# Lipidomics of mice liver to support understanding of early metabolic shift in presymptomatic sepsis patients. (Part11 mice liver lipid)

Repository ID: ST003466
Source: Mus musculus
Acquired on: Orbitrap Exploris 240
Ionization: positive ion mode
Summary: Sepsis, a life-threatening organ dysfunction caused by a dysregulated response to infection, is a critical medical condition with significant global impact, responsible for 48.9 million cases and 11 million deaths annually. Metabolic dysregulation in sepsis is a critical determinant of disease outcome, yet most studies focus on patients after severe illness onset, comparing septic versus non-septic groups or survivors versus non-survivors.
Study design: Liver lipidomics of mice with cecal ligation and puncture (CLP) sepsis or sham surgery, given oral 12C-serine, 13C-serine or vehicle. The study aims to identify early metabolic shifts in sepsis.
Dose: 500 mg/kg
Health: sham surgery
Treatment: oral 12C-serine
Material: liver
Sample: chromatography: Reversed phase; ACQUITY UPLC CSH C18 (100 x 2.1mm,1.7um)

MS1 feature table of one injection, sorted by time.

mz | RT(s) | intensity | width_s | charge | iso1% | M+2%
824.982 | 797 | 3.7e5 | 6 | - | - | -
844.647 | 798 | 1.3e6 | 5 | 1 | 55 | -
1222.325 | 798 | 1.3e6 | 4 | 1 | 107 | -
775.908 | 798 | 1.0e6 | 10 | - | - | -
787.246 | 798 | 1.0e6 | 6 | - | - | -
819.725 | 798 | 9.8e5 | 5 | - | - | -
769.456 | 798 | 9.4e5 | 3 | - | - | -
863.635 | 798 | 9.0e5 | 5 | - | - | -
758.113 | 798 | 8.8e5 | 2 | - | - | -
849.599 | 798 | 8.3e5 | 5 | 1 | 71 | -
762.896 | 798 | 8.2e5 | 6 | - | - | -
803.471 | 798 | 7.2e5 | 3 | - | - | -
784.020 | 798 | 6.4e5 | 5 | - | - | -
900.708 | 798 | 6.3e5 | 6 | - | - | -
798.477 | 798 | 6.2e5 | 5 | - | - | -
786.831 | 798 | 6.2e5 | 5 | - | - | -
779.129 | 798 | 5.9e5 | 9 | - | - | -
804.968 | 798 | 5.8e5 | 5 | - | - | -
780.684 | 798 | 5.7e5 | 7 | - | - | -
800.036 | 798 | 5.7e5 | 5 | - | - | -
927.689 | 798 | 5.5e5 | 9 | - | - | -
777.353 | 798 | 5.5e5 | 6 | - | - | -
780.797 | 798 | 5.4e5 | 5 | - | - | -
852.500 | 798 | 5.2e5 | 4 | - | - | -
865.132 | 798 | 5.1e5 | 3 | - | - | -
854.250 | 798 | 4.7e5 | 5 | - | - | -
1120.221 | 798 | 4.7e5 | 5 | - | - | -
792.087 | 798 | 4.6e5 | 8 | - | - | -
750.220 | 798 | 4.5e5 | 4 | - | - | -
837.864 | 798 | 4.3e5 | 4 | - | - | -
939.097 | 798 | 3.9e5 | 5 | - | - | -
1140.595 | 798 | 3.8e5 | 5 | - | - | -
806.599 | 799 | 1.1e6 | 4 | - | - | -
785.583 | 799 | 9.3e5 | 8 | - | - | -
795.256 | 799 | 9.3e5 | 3 | - | - | -
779.575 | 799 | 8.9e5 | 6 | - | - | -
819.606 | 799 | 8.4e5 | 11 | - | - | -
806.716 | 799 | 7.9e5 | 6 | - | - | -
845.122 | 799 | 7.8e5 | 5 | - | - | -
770.902 | 799 | 7.4e5 | 6 | - | - | -
805.097 | 799 | 7.2e5 | 8 | - | - | -
790.463 | 799 | 7.1e5 | 5 | - | - | -
783.911 | 799 | 7.0e5 | 8 | - | - | -
730.539 | 799 | 6.9e5 | 8 | - | - | -
794.210 | 799 | 6.7e5 | 6 | - | - | -
788.914 | 799 | 6.7e5 | 5 | - | - | -
825.106 | 799 | 6.3e5 | 5 | - | - | -
735.544 | 799 | 6.3e5 | 3 | - | - | -
859.631 | 799 | 6.0e5 | 6 | - | - | -
793.696 | 799 | 6.0e5 | 7 | - | - | -
759.447 | 799 | 5.9e5 | 7 | - | - | -
777.459 | 799 | 5.6e5 | 8 | - | - | -
892.662 | 799 | 5.5e5 | 13 | - | - | -
826.735 | 799 | 5.2e5 | 5 | - | - | -
839.621 | 799 | 5.2e5 | 10 | - | - | -
766.121 | 799 | 5.1e5 | 5 | - | - | -
741.769 | 799 | 4.7e5 | 4 | - | - | -
808.262 | 799 | 4.2e5 | 6 | - | - | -
795.839 | 799 | 4.0e5 | 8 | - | - | -
804.813 | 799 | 3.7e5 | 6 | - | - | -
759.563 | 799 | 1.0e6 | 9 | - | - | -
767.566 | 799 | 7.6e5 | 9 | - | - | -
772.680 | 799 | 7.0e5 | 6 | - | - | -
788.470 | 799 | 5.3e5 | 10 | 3 | 91 | -
779.020 | 799 | 5.0e5 | 5 | - | - | -
834.117 | 799 | 4.7e5 | 10 | - | - | -
872.681 | 799 | 4.5e5 | 3 | - | - | -
776.017 | 799 | 4.5e5 | 3 | - | - | -
799.466 | 799 | 4.3e5 | 6 | - | - | -
1169.365 | 799 | 4.2e5 | 9 | - | - | -
767.787 | 800 | 7.2e5 | 6 | - | - | -
782.573 | 800 | 6.9e5 | 10 | - | - | -
821.356 | 800 | 6.2e5 | 9 | - | - | -
835.868 | 800 | 6.2e5 | 6 | - | - | -
808.150 | 800 | 6.1e5 | 5 | - | - | -
794.086 | 800 | 6.0e5 | 6 | - | - | -
813.042 | 800 | 6.0e5 | 5 | - | - | -
983.259 | 800 | 5.8e5 | 3 | - | - | -
774.127 | 800 | 5.6e5 | 7 | - | - | -
801.472 | 800 | 5.6e5 | 3 | - | - | -
790.248 | 800 | 5.5e5 | 6 | - | - | -
795.140 | 800 | 5.5e5 | 5 | - | - | -
796.808 | 800 | 5.3e5 | 4 | - | - | -
801.707 | 800 | 4.7e5 | 5 | - | - | -
812.933 | 800 | 4.0e5 | 4 | - | - | -
1254.191 | 800 | 3.9e5 | 11 | - | - | -
826.611 | 800 | 3.8e5 | 6 | - | - | -
793.474 | 800 | 3.7e5 | 5 | - | - | -
827.497 | 800 | 3.4e5 | 5 | - | - | -
769.234 | 801 | 7.4e5 | 7 | - | - | -
811.603 | 801 | 7.4e5 | 10 | - | - | -
664.587 | 801 | 6.9e5 | 4 | - | - | -
658.488 | 801 | 6.8e5 | 3 | - | - | -
772.459 | 801 | 6.1e5 | 4 | - | - | -
803.259 | 801 | 5.7e5 | 3 | - | - | -
962.315 | 801 | 5.1e5 | 9 | - | - | -
982.254 | 801 | 5.1e5 | 3 | - | - | -
830.490 | 801 | 5.0e5 | 3 | - | - | -
973.925 | 801 | 4.7e5 | 8 | - | - | -
848.654 | 801 | 4.5e5 | 3 | - | - | -
717.540 | 801 | 4.2e5 | 6 | - | - | -
1311.251 | 801 | 3.8e5 | 9 | - | - | -
565.567 | 801 | 1.4e6 | 6 | 1 | 37 | -
974.124 | 801 | 6.5e5 | 9 | - | - | -
775.573 | 801 | 5.8e5 | 8 | - | - | -
1225.246 | 801 | 5.7e5 | 17 | - | - | -
686.573 | 801 | 5.6e5 | 3 | - | - | -
691.528 | 801 | 5.3e5 | 3 | - | - | -
985.531 | 801 | 3.8e5 | 7 | - | - | -
1212.896 | 801 | 3.4e5 | 5 | - | - | -
994.738 | 801 | 3.2e5 | 5 | - | - | -
892.299 | 802 | 7.3e5 | 12 | - | - | -
893.301 | 802 | 6.9e5 | 11 | - | - | -
936.266 | 802 | 6.4e5 | 3 | - | - | -
965.302 | 802 | 6.3e5 | 3 | - | - | -
964.302 | 802 | 5.9e5 | 3 | - | - | -
814.939 | 802 | 5.6e5 | 3 | - | - | -
985.733 | 802 | 4.8e5 | 5 | - | - | -
938.267 | 802 | 4.7e5 | 3 | - | - | -
762.563 | 802 | 4.4e5 | 7 | - | - | -
817.936 | 802 | 4.2e5 | 5 | - | - | -
1154.854 | 802 | 3.7e5 | 6 | - | - | -
780.469 | 802 | 3.5e5 | 4 | - | - | -
1028.180 | 803 | 9.3e5 | 5 | 1 | 91 | 54
638.656 | 803 | 9.1e5 | 5 | 1 | 52 | -
786.704 | 803 | 7.1e5 | 5 | - | - | -
824.278 | 803 | 5.5e5 | 5 | - | - | -
819.485 | 803 | 5.1e5 | 3 | - | - | -
824.448 | 803 | 4.2e5 | 7 | - | - | -
985.933 | 803 | 3.5e5 | 7 | - | - | -
1310.254 | 803 | 3.1e5 | 7 | - | - | -
1086.250 | 803 | 3.0e6 | 5 | 1 | 92 | 97
1051.154 | 803 | 2.8e6 | 5 | 1 | 69 | 38
802.633 | 803 | 1.8e6 | 5 | 1 | 55 | -
1133.276 | 803 | 8.8e5 | 5 | - | - | -
1027.180 | 803 | 8.7e5 | 5 | - | - | -
1132.274 | 803 | 7.6e5 | 7 | - | - | -
773.588 | 803 | 6.8e5 | 3 | - | - | -
799.806 | 803 | 6.8e5 | 4 | - | - | -
1222.249 | 803 | 6.7e5 | 16 | 1 | 109 | -
835.618 | 803 | 6.6e5 | 6 | - | - | -
748.621 | 803 | 5.7e5 | 5 | - | - | -
1008.747 | 803 | 5.6e5 | 5 | - | - | -
997.341 | 803 | 5.1e5 | 7 | - | - | -
833.949 | 803 | 5.0e5 | 7 | - | - | -
843.797 | 803 | 4.6e5 | 3 | - | - | -
368.425 | 803 | 4.5e5 | 20 | - | - | -
1226.248 | 803 | 4.0e5 | 7 | - | - | -
864.642 | 803 | 3.9e5 | 6 | - | - | -
1227.656 | 803 | 3.7e5 | 7 | - | - | -
1008.950 | 803 | 3.0e5 | 7 | - | - | -
1193.315 | 804 | 3.5e6 | 5 | 1 | 63 | 33
840.649 | 804 | 2.7e6 | 5 | 1 | 49 | -
1139.256 | 804 | 2.4e6 | 7 | 1 | 44 | 15
1049.156 | 804 | 2.4e6 | 5 | 1 | 99 | -
758.222 | 804 | 2.2e6 | 4 | 1 | 77 | 63
1165.283 | 804 | 1.3e6 | 7 | 1 | 67 | 38
780.590 | 804 | 6.7e5 | 4 | - | - | -
796.477 | 804 | 5.7e5 | 5 | - | - | -
1180.295 | 804 | 5.6e5 | 6 | - | - | -
1032.168 | 804 | 5.0e5 | 5 | - | - | -
846.625 | 804 | 4.5e5 | 6 | - | - | -
1071.218 | 804 | 4.4e5 | 4 | - | - | -
1099.218 | 804 | 3.6e5 | 5 | - | - | -
822.641 | 804 | 3.6e5 | 3 | - | - | -
1256.428 | 804 | 3.2e5 | 7 | - | - | -
662.572 | 804 | 2.7e6 | 4 | 1 | 50 | -
1065.133 | 804 | 1.6e6 | 6 | 1 | 96 | 108
804.593 | 804 | 1.2e6 | 5 | 1 | 37 | -
683.501 | 804 | 9.5e5 | 4 | 1 | 46 | -
824.611 | 804 | 7.1e5 | 6 | - | - | -
863.141 | 804 | 6.7e5 | 6 | - | - | -
1020.357 | 804 | 6.2e5 | 5 | - | - | -
937.126 | 804 | 5.6e5 | 4 | 1 | 92 | -
804.487 | 804 | 4.9e5 | 9 | - | - | -
1256.679 | 804 | 4.8e5 | 4 | 2 | 81 | -
940.125 | 804 | 4.6e5 | 3 | - | - | -
526.431 | 804 | 3.8e5 | 12 | - | - | -
862.631 | 804 | 3.2e5 | 5 | - | - | -
1270.937 | 804 | 3.1e5 | 5 | - | - | -
667.527 | 805 | 2.2e6 | 4 | 1 | 45 | -
1254.281 | 805 | 1.2e6 | 21 | 1 | 51 | -
800.262 | 805 | 7.9e5 | 10 | 1 | 72 | -
690.603 | 805 | 4.9e5 | 3 | - | - | -
791.584 | 805 | 4.3e5 | 9 | - | - | -
1031.964 | 805 | 4.0e5 | 6 | - | - | -
800.671 | 805 | 3.8e5 | 3 | - | - | -
1329.222 | 805 | 3.4e5 | 7 | - | - | -
817.192 | 806 | 8.5e5 | 3 | 1 | 81 | -
685.436 | 806 | 8.1e5 | 21 | - | - | -
954.301 | 806 | 5.5e5 | 3 | - | - | -
670.222 | 806 | 5.1e5 | 3 | - | - | -
953.305 | 806 | 4.9e5 | 3 | - | - | -
644.598 | 806 | 4.8e5 | 3 | - | - | -
1043.775 | 806 | 4.5e5 | 8 | - | - | -
1150.308 | 806 | 4.3e5 | 3 | - | - | -
962.715 | 806 | 4.0e5 | 4 | - | - | -
882.324 | 806 | 3.0e5 | 5 | 3 | 120 | -
666.578 | 806 | 2.8e5 | 3 | - | - | -
1035.381 | 806 | 1.3e6 | 3 | 1 | 80 | 58
1034.380 | 806 | 1.2e6 | 4 | - | - | -
288.922 | 806 | 6.9e5 | 20 | - | - | -
866.663 | 806 | 4.0e5 | 7 | - | - | -
970.300 | 807 | 6.8e5 | 3 | - | - | -
1078.600 | 807 | 3.9e5 | 5 | - | - | -
1078.799 | 807 | 3.7e5 | 5 | - | - | -
1208.275 | 807 | 3.3e5 | 9 | - | - | -
1211.271 | 807 | 3.2e5 | 9 | - | - | -
767.288 | 807 | 2.8e5 | 4 | - | - | -
1300.462 | 807 | 2.8e5 | 5 | - | - | -
1032.365 | 808 | 4.0e5 | 4 | - | - | -
1090.008 | 808 | 3.7e5 | 4 | - | - | -
1067.194 | 808 | 3.4e5 | 5 | - | - | -
882.492 | 808 | 3.2e5 | 3 | - | - | -
1078.397 | 808 | 2.8e5 | 5 | - | - | -
1343.743 | 808 | 2.8e5 | 4 | - | - | -
792.165 | 808 | 4.0e5 | 5 | - | - | -
775.724 | 808 | 3.9e5 | 5 | - | - | -
774.637 | 808 | 3.6e5 | 7 | - | - | -
1066.990 | 808 | 3.2e5 | 6 | - | - | -
710.517 | 808 | 2.8e5 | 7 | - | - | -
1102.017 | 808 | 2.8e5 | 3 | - | - | -
758.855 | 808 | 2.7e5 | 5 | - | - | -
872.818 | 808 | 2.6e5 | 4 | - | - | -
878.160 | 809 | 8.8e5 | 3 | - | - | -
877.159 | 809 | 8.6e5 | 4 | - | - | -
1156.184 | 809 | 8.2e5 | 4 | 1 | 93 | 68
792.305 | 809 | 6.3e5 | 3 | - | - | -
606.582 | 809 | 5.7e5 | 3 | - | - | -
880.159 | 809 | 4.7e5 | 6 | - | - | -
833.619 | 809 | 4.6e5 | 7 | - | - | -
1103.194 | 809 | 4.3e5 | 5 | 1 | 72 | -
1101.818 | 809 | 3.9e5 | 4 | - | - | -
628.564 | 809 | 3.8e5 | 3 | - | - | -
1314.721 | 809 | 3.7e5 | 5 | - | - | -
795.313 | 809 | 3.1e5 | 3 | - | - | -
728.266 | 809 | 2.7e5 | 3 | - | - | -
968.210 | 810 | 3.3e6 | 3 | 1 | 83 | 51
967.212 | 810 | 3.2e6 | 4 | - | - | -
1176.291 | 810 | 1.5e6 | 4 | 1 | 89 | 88
1084.344 | 810 | 1.2e6 | 6 | 1 | 95 | 108
1011.251 | 810 | 1.2e6 | 5 | - | - | -
1140.209 | 810 | 1.0e6 | 4 | 1 | 99 | 91
1010.250 | 810 | 1.0e6 | 5 | - | - | -
1175.283 | 810 | 8.0e5 | 5 | - | - | -
1155.182 | 810 | 6.2e5 | 7 | - | - | -
686.440 | 810 | 5.0e5 | 15 | - | - | -
1344.240 | 810 | 4.7e5 | 9 | 1 | 96 | -
1160.265 | 810 | 4.5e5 | 6 | - | - | -
940.367 | 810 | 4.4e5 | 5 | 3 | 86 | -
951.198 | 810 | 4.3e5 | 5 | - | - | -
1136.844 | 810 | 4.0e5 | 3 | - | - | -
800.456 | 810 | 3.4e5 | 5 | - | - | -
930.692 | 810 | 3.3e5 | 5 | - | - | -
1148.451 | 810 | 3.1e5 | 3 | - | - | -
1055.310 | 810 | 3.0e5 | 3 | - | - | -
1025.263 | 810 | 2.9e5 | 5 | - | - | -
282.905 | 810 | 2.8e5 | 6 | - | - | -
1118.223 | 810 | 1.5e6 | 5 | 1 | 105 | 95
681.484 | 810 | 7.6e5 | 22 | - | - | -
1174.285 | 810 | 5.8e5 | 7 | - | - | -
802.248 | 810 | 5.2e5 | 4 | - | - | -
792.451 | 810 | 4.4e5 | 5 | - | - | -
950.375 | 810 | 4.1e5 | 5 | - | - | -
1148.252 | 810 | 4.1e5 | 5 | - | - | -
625.237 | 810 | 2.7e5 | 6 | - | - | -
548.504 | 811 | 1.7e6 | 7 | 1 | 42 | -
1102.196 | 811 | 3.9e5 | 4 | - | - | -
964.780 | 811 | 3.7e5 | 9 | 1 | 55 | -
1148.049 | 811 | 3.6e5 | 3 | - | - | -
1124.833 | 811 | 2.9e5 | 3 | - | - | -
817.193 | 812 | 3.5e6 | 3 | 1 | 70 | 61
862.287 | 812 | 2.8e6 | 4 | 1 | 68 | 60
945.199 | 812 | 2.5e6 | 3 | 1 | 76 | 80
930.219 | 812 | 1.7e6 | 3 | - | - | -
998.291 | 812 | 1.6e6 | 30 | 1 | 89 | 99
824.652 | 812 | 9.4e5 | 5 | 1 | 49 | -
1446.156 | 812 | 6.1e5 | 4 | 1 | 103 | -
624.557 | 812 | 6.0e5 | 4 | - | - | -
629.512 | 812 | 5.8e5 | 4 | - | - | -
569.433 | 812 | 5.3e5 | 6 | - | - | -
1372.359 | 812 | 3.4e5 | 3 | - | - | -
220.935 | 812 | 2.8e5 | 7 | - | - | -
691.527 | 812 | 3.8e6 | 3 | 1 | 43 | -
980.333 | 812 | 3.2e6 | 4 | 1 | 85 | 79
708.511 | 812 | 2.2e6 | 22 | - | - | -
931.222 | 812 | 1.8e6 | 3 | 1 | 56 | 26
929.223 | 812 | 1.6e6 | 3 | - | - | -
1284.276 | 812 | 8.9e5 | 8 | 1 | 113 | 104
950.284 | 812 | 7.5e5 | 3 | 1 | 92 | -
1341.335 | 812 | 4.8e5 | 5 | 1 | 90 | -
1299.342 | 812 | 4.6e5 | 4 | - | - | -
707.501 | 813 | 1.8e6 | 3 | - | - | -
1387.192 | 813 | 1.1e6 | 3 | 1 | 98 | 78
1386.195 | 813 | 6.9e5 | 3 | - | - | -
714.602 | 813 | 5.2e5 | 3 | - | - | -
760.584 | 813 | 3.2e5 | 14 | - | - | -
1059.256 | 814 | 2.8e6 | 6 | 1 | 88 | 72
1058.255 | 814 | 2.5e6 | 6 | - | - | -
908.280 | 814 | 2.4e6 | 3 | 1 | 70 | 80
993.331 | 814 | 1.4e6 | 3 | - | - | -
1007.343 | 814 | 1.3e6 | 3 | - | - | -
1346.239 | 814 | 3.8e5 | 7 | - | - | -
1008.361 | 814 | 4.0e6 | 3 | 1 | 77 | 62
1139.256 | 814 | 2.7e6 | 9 | - | - | -
891.233 | 814 | 1.9e6 | 3 | 1 | 52 | -
890.234 | 814 | 1.8e6 | 7 | - | - | -
892.297 | 815 | 3.9e6 | 3 | 1 | 75 | 105
344.976 | 816 | 7.2e5 | 7 | - | - | -
1371.364 | 816 | 2.5e6 | 3 | 1 | 82 | 98
286.837 | 816 | 1.7e6 | 4 | - | - | -
1370.364 | 816 | 1.6e6 | 4 | - | - | -
445.120 | 816 | 1.1e6 | 5 | - | - | -
266.999 | 816 | 9.8e5 | 5 | - | - | -
1111.288 | 817 | 3.8e6 | 4 | - | - | -
285.010 | 817 | 3.7e6 | 3 | - | - | -
1148.110 | 817 | 3.7e6 | 3 | - | - | -
1115.288 | 817 | 3.6e6 | 3 | - | - | -
1148.542 | 817 | 3.5e6 | 3 | - | - | -
1172.341 | 817 | 2.6e6 | 3 | - | - | -
1131.306 | 817 | 2.5e6 | 3 | - | - | -
1133.297 | 817 | 2.3e6 | 3 | - | - | -
1161.343 | 817 | 2.0e6 | 3 | - | - | -
371.101 | 817 | 1.9e6 | 4 | - | - | -
287.086 | 817 | 1.9e6 | 4 | - | - | -
287.336 | 817 | 1.8e6 | 3 | - | - | -
286.586 | 817 | 1.7e6 | 4 | - | - | -
225.043 | 817 | 1.5e6 | 5 | - | - | -
227.452 | 817 | 1.4e6 | 3 | - | - | -
903.652 | 817 | 1.4e6 | 4 | - | - | -
1140.253 | 817 | 1.2e6 | 9 | - | - | -
287.327 | 817 | 1.0e6 | 3 | - | - | -
1250.283 | 818 | 2.7e6 | 14 | 1 | 123 | -
308.026 | 818 | 2.0e6 | 4 | - | - | -
341.018 | 818 | 1.5e6 | 5 | - | - | -
430.089 | 818 | 9.9e5 | 5 | - | - | -
818.193 | 818 | 1.3e6 | 3 | 1 | 72 | -
980.333 | 819 | 2.0e6 | 4 | - | - | -
1297.344 | 819 | 1.7e6 | 9 | 1 | 86 | 65
1141.205 | 819 | 1.5e6 | 3 | - | - | -
790.632 | 819 | 7.1e5 | 3 | - | - | -
607.470 | 819 | 3.6e6 | 3 | 1 | 36 | 16
586.541 | 819 | 3.1e6 | 4 | 1 | 43 | -
1163.282 | 819 | 2.9e6 | 5 | 1 | 87 | 58
551.503 | 819 | 2.5e6 | 4 | 1 | 41 | -
1160.002 | 819 | 2.4e6 | 3 | 1 | 90 | 45
1162.280 | 819 | 2.2e6 | 9 | - | - | -
954.300 | 819 | 1.7e6 | 3 | - | - | -
1178.288 | 819 | 1.6e6 | 3 | - | - | -
1118.226 | 819 | 1.5e6 | 4 | 1 | 89 | 99
817.193 | 819 | 1.4e6 | 3 | - | - | -
1296.343 | 819 | 1.1e6 | 8 | - | - | -
1157.183 | 819 | 9.2e5 | 3 | 1 | 80 | 39
999.289 | 819 | 9.0e5 | 4 | - | - | -
998.288 | 819 | 8.2e5 | 4 | - | - | -
1156.185 | 819 | 7.5e5 | 3 | - | - | -
1155.187 | 819 | 5.5e5 | 3 | - | - | -
889.232 | 819 | 5.2e5 | 3 | - | - | -
1224.326 | 819 | 5.2e5 | 4 | - | - | -
722.528 | 820 | 1.6e6 | 42 | - | - | -
300.145 | 820 | 5.8e5 | 17 | - | - | -
1084.344 | 820 | 5.4e5 | 3 | 1 | 103 | 80
839.631 | 820 | 3.2e5 | 5 | - | - | -
1101.211 | 820 | 2.8e5 | 3 | - | - | -
1133.274 | 821 | 3.5e6 | 4 | - | - | -
1132.273 | 821 | 3.0e6 | 4 | - | - | -
1186.018 | 821 | 1.3e6 | 3 | 1 | 97 | 47
371.240 | 821 | 4.2e5 | 16 | - | - | -
702.213 | 821 | 2.7e5 | 3 | - | - | -
664.457 | 821 | 1.9e6 | 56 | 1 | 25 | -
1284.277 | 821 | 9.7e5 | 10 | - | - | -
1102.197 | 821 | 2.7e5 | 4 | - | - | -
1442.256 | 822 | 3.1e6 | 5 | 1 | 132 | -
313.274 | 822 | 9.7e5 | 4 | - | - | -
1414.223 | 822 | 8.6e5 | 5 | 1 | 123 | -
1326.226 | 822 | 6.2e5 | 2 | - | - | -
1268.251 | 822 | 6.1e5 | 5 | 1 | 91 | -
1428.238 | 822 | 4.7e5 | 5 | 1 | 126 | -
1267.260 | 822 | 4.5e5 | 3 | - | - | -
1347.238 | 822 | 4.3e5 | 15 | - | - | -
1344.333 | 822 | 3.7e5 | 14 | - | - | -
759.570 | 822 | 3.6e5 | 14 | - | - | -
815.456 | 822 | 3.5e5 | 3 | - | - | -
1118.345 | 822 | 2.7e5 | 4 | - | - | -
640.584 | 823 | 3.2e6 | 7 | 1 | 45 | 9
654.603 | 823 | 2.8e6 | 4 | 1 | 44 | 9
577.519 | 823 | 2.0e6 | 4 | 1 | 40 | -
595.530 | 823 | 1.4e6 | 4 | 1 | 39 | -
679.481 | 823 | 7.9e5 | 4 | - | - | -
747.468 | 823 | 3.9e5 | 3 | - | - | -
675.471 | 823 | 3.7e5 | 3 | - | - | -
1400.303 | 823 | 3.2e5 | 8 | 1 | 99 | -
1325.303 | 823 | 2.9e5 | 5 | - | - | -
680.480 | 823 | 2.2e6 | 33 | 1 | 40 | -
1262.049 | 823 | 1.8e6 | 3 | 1 | 76 | -
668.618 | 823 | 7.5e5 | 5 | - | - | -
341.305 | 823 | 4.5e5 | 4 | - | - | -
624.236 | 823 | 3.8e5 | 15 | - | - | -
729.498 | 823 | 3.5e5 | 5 | - | - | -
690.603 | 824 | 3.1e6 | 4 | 1 | 43 | 13
